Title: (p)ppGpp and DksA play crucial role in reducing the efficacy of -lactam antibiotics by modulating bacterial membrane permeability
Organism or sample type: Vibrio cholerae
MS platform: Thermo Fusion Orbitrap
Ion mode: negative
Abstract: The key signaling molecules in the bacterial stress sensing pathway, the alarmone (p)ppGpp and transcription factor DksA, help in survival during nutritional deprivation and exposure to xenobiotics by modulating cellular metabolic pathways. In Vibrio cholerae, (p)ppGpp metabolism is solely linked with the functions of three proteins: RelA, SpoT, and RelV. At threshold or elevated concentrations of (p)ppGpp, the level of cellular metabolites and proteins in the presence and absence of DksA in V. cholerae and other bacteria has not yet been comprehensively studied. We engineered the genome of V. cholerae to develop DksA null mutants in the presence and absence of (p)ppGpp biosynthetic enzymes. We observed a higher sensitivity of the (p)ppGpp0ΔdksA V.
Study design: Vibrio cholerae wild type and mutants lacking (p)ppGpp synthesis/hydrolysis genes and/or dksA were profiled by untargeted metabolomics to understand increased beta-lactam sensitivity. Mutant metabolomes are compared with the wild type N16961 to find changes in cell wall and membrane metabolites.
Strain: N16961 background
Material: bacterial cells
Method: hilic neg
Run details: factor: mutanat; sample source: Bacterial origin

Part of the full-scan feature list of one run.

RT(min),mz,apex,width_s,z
0.08,123.902,4.2e4,12,-
0.08,125.900,2.0e4,11,-
0.11,166.837,6.8e3,16,-
0.14,305.082,1.5e4,7,-
0.14,125.899,1.3e4,17,-
0.14,219.845,5.0e3,9,-
0.17,232.976,4.4e4,46,-
0.20,213.056,1.7e4,9,-
0.20,222.850,9.4e3,37,-
0.20,78.919,4.3e3,9,-
0.23,169.877,8.5e3,39,-
0.23,187.861,5.7e3,44,-
0.26,158.847,1.4e4,43,-
0.26,160.844,1.2e4,41,-
0.26,400.844,7.6e3,14,-
0.26,186.883,4.6e3,21,-
0.26,136.040,4.3e3,16,-
0.29,220.853,1.0e4,39,-
0.29,102.064,5.2e3,53,-
0.29,72.009,4.4e3,32,-
0.32,218.960,9.3e3,19,-
0.32,416.659,4.9e3,27,-
0.35,125.929,4.8e3,34,-
0.35,300.754,4.4e3,41,-
0.38,184.886,6.9e3,46,-
0.38,692.407,5.4e3,25,-
0.38,140.024,5.2e3,43,-
0.41,143.991,6.2e3,27,-
0.41,482.808,5.4e3,21,-
0.41,542.725,4.7e3,25,-
0.47,838.247,6.5e3,28,-
0.47,772.301,4.8e3,12,-
0.49,72.943,5.7e3,21,-
0.49,155.911,4.5e3,39,-
0.52,243.006,6.5e3,28,-
0.55,394.860,5.5e3,28,-
0.55,222.827,5.3e3,23,-
0.58,468.248,5.9e3,35,-
0.58,711.460,5.6e3,28,-
0.58,206.163,4.7e3,21,-
0.58,382.872,4.3e3,18,-
0.61,368.857,5.7e3,28,-
0.61,442.700,5.3e3,25,-
0.61,356.836,5.1e3,21,-
0.61,378.892,5.0e3,16,-
0.61,784.281,4.2e3,16,-
0.64,111.020,3.8e4,32,-
0.64,360.825,5.5e3,32,-
0.64,124.040,5.4e3,32,-
0.64,250.982,5.4e3,25,-
0.64,70.946,5.2e3,34,-
0.64,360.944,4.4e3,18,-
0.64,490.591,4.2e3,27,-
0.67,85.999,6.2e3,35,-
0.67,192.863,5.7e3,44,-
0.67,218.986,4.8e3,19,-
0.67,122.926,4.7e3,16,-
0.67,136.040,4.7e3,7,-
0.67,188.972,4.5e3,16,-
0.67,99.009,4.3e3,28,-
0.70,516.633,7.2e3,44,-
0.70,562.484,4.6e3,11,-
0.70,639.524,4.5e3,30,-
0.73,344.931,6.4e3,23,-
0.73,294.924,4.9e3,46,-
0.73,544.722,4.6e3,23,-
0.73,370.991,4.4e3,27,-
0.73,433.649,4.4e3,14,-
0.73,267.233,4.3e3,37,-
0.76,115.921,1.1e4,14,-
0.76,143.915,1.1e4,19,-
0.76,158.939,7.4e3,18,-
0.76,114.934,7.3e3,9,-
0.76,177.903,6.7e3,12,-
0.76,165.022,6.2e3,39,-
0.76,209.854,5.7e3,7,-
0.76,489.661,5.1e3,30,-
0.76,302.746,5.1e3,21,-
0.76,574.592,5.0e3,11,-
0.76,487.664,4.4e3,21,-
0.76,713.457,4.3e3,12,-
0.76,695.486,4.2e3,19,-
0.79,282.070,2.2e4,7,-
0.79,298.101,1.4e4,7,-
0.79,213.880,8.7e3,12,-
0.79,194.906,5.6e3,14,-
0.82,117.929,1.6e4,11,-
0.82,283.068,1.6e4,7,-
0.85,489.278,4.8e4,7,1
0.85,255.822,4.6e4,11,-
0.85,257.819,4.4e4,12,-
0.85,259.816,1.9e4,9,-
0.85,261.893,7.4e3,9,-
0.85,169.877,6.0e3,9,-
0.88,199.805,5.4e4,5,-
0.88,399.117,5.3e4,5,-
0.88,661.440,5.3e4,7,1
0.88,341.180,4.7e4,9,-
0.88,381.247,4.4e4,7,-
0.88,391.156,2.8e4,5,-
0.88,153.869,2.7e4,11,-
0.88,327.164,2.7e4,7,-
0.88,307.196,2.5e4,5,-
0.88,349.109,2.2e4,5,-
0.88,465.305,2.0e4,5,-
0.88,155.866,1.6e4,9,-
0.91,279.164,3.9e4,7,-
0.91,363.125,3.9e4,7,-
0.91,136.892,3.7e4,7,-
0.91,326.751,2.8e4,7,-
0.91,395.130,2.6e4,5,-
0.91,183.012,2.5e4,7,-
0.91,469.284,2.5e4,7,-
0.91,659.467,2.4e4,7,-
0.91,407.188,2.3e4,7,-
0.91,685.482,1.9e4,5,-
0.91,351.200,1.9e4,7,-
0.91,421.203,1.8e4,7,-
0.91,433.215,1.6e4,7,-
0.91,135.895,1.3e4,5,-
0.91,284.174,1.1e4,11,-
0.91,471.267,9.7e3,7,-
0.91,457.251,5.6e3,7,-
0.94,730.503,5.4e4,9,1
0.94,303.200,4.9e4,7,-
0.94,756.519,3.5e4,7,-
0.94,653.302,2.9e4,9,-
0.94,728.488,2.4e4,7,-
0.94,249.150,1.4e4,7,-
0.94,702.473,1.0e4,7,-
0.97,743.488,3.5e4,9,-
0.97,321.175,2.4e4,7,-
1.00,663.424,2.6e4,9,-
1.00,731.487,2.4e4,7,-
1.00,705.472,2.4e4,7,-
1.03,307.301,3.5e4,7,-
1.03,733.466,2.8e4,7,-
1.03,733.503,2.8e4,11,1
1.03,843.480,2.0e4,12,-
1.03,815.448,1.8e4,9,-
1.03,285.243,1.6e4,11,-
1.05,268.228,5.0e4,7,-
1.05,817.465,4.6e4,14,1
1.05,761.498,4.3e4,7,1
1.05,326.270,4.1e4,7,-
1.05,152.996,3.7e4,11,-
1.05,315.254,3.6e4,7,-
1.05,309.244,3.5e4,9,-
1.05,383.353,3.2e4,5,-
1.05,627.521,2.8e4,11,-
1.05,367.226,2.3e4,9,-
1.05,671.950,2.3e4,14,-
1.05,625.505,1.9e4,17,-
1.05,327.254,1.7e4,9,-
1.05,655.552,1.4e4,11,-
1.08,408.206,5.2e4,7,-
1.08,287.223,5.2e4,7,-
1.08,277.181,4.9e4,11,-
1.08,277.166,4.8e4,7,-
1.08,643.434,4.0e4,14,-
1.08,337.179,4.0e4,7,-
1.08,449.150,3.7e4,7,-
1.08,255.196,2.7e4,11,-
1.08,467.244,2.3e4,16,-
1.08,793.420,2.0e4,12,-
1.08,777.597,2.0e4,11,-
1.08,311.223,2.0e4,18,-
1.08,803.448,1.4e4,14,-
1.08,599.489,1.4e4,9,-
1.11,845.659,5.3e4,14,1
1.11,347.244,5.2e4,5,-
1.11,224.028,3.9e4,11,-
1.11,267.197,3.5e4,9,-
1.11,333.228,3.4e4,9,-
1.11,166.051,3.3e4,7,-
1.11,195.139,3.0e4,7,-
1.11,565.221,2.9e4,7,-
1.11,135.895,2.5e4,12,-
1.11,118.918,1.2e4,17,-
1.14,158.061,3.3e4,9,-
1.14,165.056,2.7e4,11,-
1.14,225.150,2.2e4,5,-
1.14,313.239,1.7e4,14,-
1.17,531.260,5.0e4,9,-
1.17,126.017,3.5e4,10,-
1.17,183.103,3.0e4,7,-
1.17,169.087,2.6e4,7,-
1.17,225.025,2.4e4,7,-
1.17,110.976,1.9e4,9,-
1.20,155.071,3.9e4,10,-
1.20,195.811,3.7e4,7,-
1.20,135.045,3.6e4,16,-
1.20,688.481,2.8e4,11,-
1.20,182.046,2.3e4,7,-
1.20,545.240,1.9e4,7,-
1.20,177.092,1.5e4,10,-
1.20,359.208,1.3e4,9,-
1.20,155.108,1.2e4,9,-
1.20,225.113,1.1e4,10,-
1.20,359.171,1.0e4,9,-
1.20,345.192,7.8e3,9,-
1.20,347.208,6.6e3,7,-
1.23,395.282,4.7e4,14,-
1.23,305.161,4.4e4,7,-
1.23,113.061,4.3e4,9,-
1.23,108.902,3.9e4,12,-
1.23,317.161,3.5e4,7,-
1.23,363.203,3.1e4,9,-
1.23,118.931,2.5e4,9,-
1.23,185.082,2.5e4,5,-
1.23,110.899,2.4e4,12,-
1.23,115.004,2.3e4,7,-
1.23,146.025,2.3e4,12,-
1.23,241.108,2.2e4,7,-
1.23,199.134,2.0e4,9,-
1.23,375.203,2.0e4,9,-
1.23,99.045,2.0e4,9,-
1.23,722.507,1.7e4,7,-
1.23,289.166,1.5e4,12,-
1.23,329.161,1.5e4,7,-
1.23,285.207,1.3e4,7,-
1.23,141.092,1.3e4,9,-
1.23,345.156,1.2e4,7,-
1.23,299.150,1.2e4,9,-
1.23,331.176,1.1e4,9,-
1.23,241.145,1.1e4,10,-
1.23,136.040,9.1e3,12,-
1.23,387.203,8.7e3,9,-
1.23,273.135,7.4e3,12,-
1.26,527.370,4.7e4,5,-
1.26,129.092,4.5e4,39,-
1.26,177.056,3.0e4,7,-
1.26,772.514,2.3e4,9,-
1.26,369.192,1.9e4,7,-
1.26,259.155,1.7e4,7,-
1.26,301.121,1.6e4,7,-
1.26,185.118,1.6e4,14,-
1.26,173.118,1.4e4,10,-
1.26,227.129,1.3e4,9,-
1.26,201.113,1.1e4,7,-
1.26,243.124,1.1e4,9,-
1.26,261.135,9.0e3,10,-
1.29,149.061,5.3e4,9,-
1.29,702.508,3.5e4,10,1
1.29,744.482,2.3e4,12,1
1.29,145.087,1.7e4,7,-
1.29,747.501,1.1e4,7,-
1.29,329.234,9.1e3,7,-
1.29,247.010,7.1e3,26,-
1.29,385.187,6.0e3,9,-
1.32,362.255,5.4e4,5,-
1.32,632.430,4.9e4,9,-
1.32,357.156,4.1e4,5,-
1.32,702.472,4.0e4,9,-
1.32,730.503,3.9e4,9,-
1.32,419.328,3.4e4,9,-
1.32,480.310,3.4e4,7,-
1.32,692.516,3.3e4,35,-
1.32,241.073,3.2e4,5,-
1.32,384.268,3.1e4,7,-
1.32,364.271,3.1e4,5,-
1.32,409.256,2.8e4,7,-
1.32,179.035,2.4e4,9,-
1.32,674.479,2.0e4,7,1
1.32,676.493,1.9e4,33,1
1.32,159.103,1.8e4,9,-
1.32,313.130,1.6e4,10,-
1.32,343.140,1.5e4,9,-
1.32,147.045,1.5e4,5,-
1.32,313.120,1.5e4,7,-
1.32,196.995,1.5e4,7,-
1.32,229.029,1.4e4,7,-
1.32,243.160,1.3e4,5,-
1.32,342.240,1.3e4,9,-
1.32,693.327,1.0e4,9,-
1.32,238.072,9.3e3,11,-
1.32,171.066,7.9e3,14,-
1.32,151.043,7.9e3,14,-
1.32,349.106,7.9e3,9,-
1.32,550.256,7.8e3,7,-
1.32,215.093,6.8e3,10,-
1.32,271.192,5.5e3,7,-
1.32,102.064,4.9e3,25,-
1.35,78.919,3.8e4,9,-
1.35,161.082,3.1e4,19,-
1.35,172.098,1.5e4,14,-
1.35,128.017,1.0e4,14,-
1.35,74.025,7.7e3,33,-
1.35,684.461,6.9e3,7,-
1.38,201.026,3.0e4,18,-
1.38,224.166,2.5e4,7,-
1.38,614.273,1.1e4,7,2
1.38,613.265,1.0e4,7,-
1.38,627.282,8.9e3,7,-
1.38,758.439,8.3e3,14,-
1.38,215.960,4.3e3,7,-
1.38,358.297,4.2e3,7,-
1.41,232.975,4.6e4,18,-
1.41,772.454,2.7e4,16,1
1.41,243.172,2.3e4,14,-
1.41,761.457,2.1e4,18,-
1.41,770.496,1.4e4,12,-
1.41,116.080,7.0e3,26,-
1.41,187.010,7.0e3,11,-
1.41,116.072,6.7e3,30,-
1.41,398.266,6.6e3,9,-
1.41,215.010,4.9e3,16,-
1.43,117.056,5.3e4,14,-
1.43,342.088,5.1e4,12,-
1.43,87.009,5.0e4,16,-
1.43,514.673,2.9e4,9,2
1.43,501.666,2.9e4,9,2
1.43,234.976,2.1e4,19,-
1.43,285.182,2.0e4,12,-
1.43,95.025,2.0e4,12,-
1.43,176.039,1.9e4,18,-
1.43,179.038,1.6e4,16,-
1.43,513.666,1.4e4,7,-
1.43,227.005,9.5e3,16,-
1.43,499.650,9.5e3,9,-
1.43,142.917,9.1e3,12,-
1.43,164.072,9.0e3,25,-
1.43,374.222,7.9e3,19,-
1.43,231.135,7.3e3,11,-
1.43,114.019,6.0e3,23,-
1.43,203.023,6.0e3,9,-
1.43,254.968,5.9e3,14,-
1.43,339.088,5.8e3,12,-
1.43,384.251,5.7e3,7,-
1.43,600.390,5.3e3,7,-
1.43,161.045,5.0e3,16,-
1.43,143.915,4.5e3,7,-
1.46,686.973,5.2e4,27,1
1.46,296.082,5.1e4,14,1
1.46,672.456,2.7e4,25,2
1.46,500.658,2.4e4,11,2
1.46,202.987,2.0e4,16,-
1.46,133.050,1.9e4,12,-
1.46,91.003,1.8e4,23,-
1.46,119.017,1.7e4,18,-
1.46,271.167,1.7e4,14,-
1.46,261.138,1.1e4,16,-
1.46,140.919,1.1e4,12,-
1.46,508.655,9.7e3,7,-
1.46,71.014,9.3e3,32,-
1.46,860.402,8.9e3,9,-
1.46,236.971,8.2e3,19,-
1.46,834.388,7.2e3,11,-
1.46,102.957,7.0e3,9,-
1.46,300.869,6.7e3,9,-
1.46,380.889,6.3e3,26,-
1.46,870.431,6.1e3,9,-
1.46,619.435,5.2e3,21,-
1.46,343.000,4.4e3,18,-
1.46,114.056,4.2e3,11,-
1.49,99.009,4.0e4,14,-
1.49,96.970,3.4e4,12,-
1.49,131.035,2.7e4,12,-
1.49,746.437,1.8e4,19,-
1.49,699.479,1.5e4,19,-
1.49,700.989,1.4e4,23,-
1.49,137.024,1.3e4,16,-
1.49,109.041,1.1e4,28,-
1.49,218.960,7.6e3,14,-
1.49,487.306,7.5e3,14,-
1.49,158.082,7.0e3,25,-
1.49,139.975,6.5e3,26,-
1.49,124.040,6.1e3,19,-
1.49,346.928,5.2e3,23,-
1.49,348.925,5.1e3,12,-
1.49,713.495,4.7e3,16,-
1.52,760.454,5.1e4,18,-
1.52,153.868,3.1e4,16,-
1.52,118.931,3.1e4,12,-
1.52,138.056,1.5e4,14,-
1.52,121.041,1.0e4,18,-
1.52,685.966,9.9e3,25,-
1.52,814.502,9.7e3,11,-
1.52,120.928,9.6e3,12,-
1.52,659.950,9.5e3,25,-
1.52,130.087,9.3e3,33,-
1.52,789.445,9.2e3,18,-
1.52,108.021,8.2e3,37,-
1.52,453.229,7.8e3,9,-
1.52,140.986,7.1e3,21,-
1.52,112.988,7.0e3,28,-
1.52,391.021,6.5e3,28,-
1.52,162.078,6.1e3,9,-
1.52,111.009,6.0e3,18,-
1.52,134.866,5.3e3,19,-
1.52,285.271,5.3e3,19,-
1.52,152.072,4.9e3,7,-
1.52,123.902,4.7e3,21,-
1.52,762.455,4.4e3,11,-
1.52,159.992,4.4e3,14,-
1.55,199.805,4.0e4,12,-
1.55,155.866,2.2e4,14,-
1.55,165.019,1.3e4,19,-
1.55,116.972,1.3e4,39,-
1.55,257.114,1.1e4,18,-
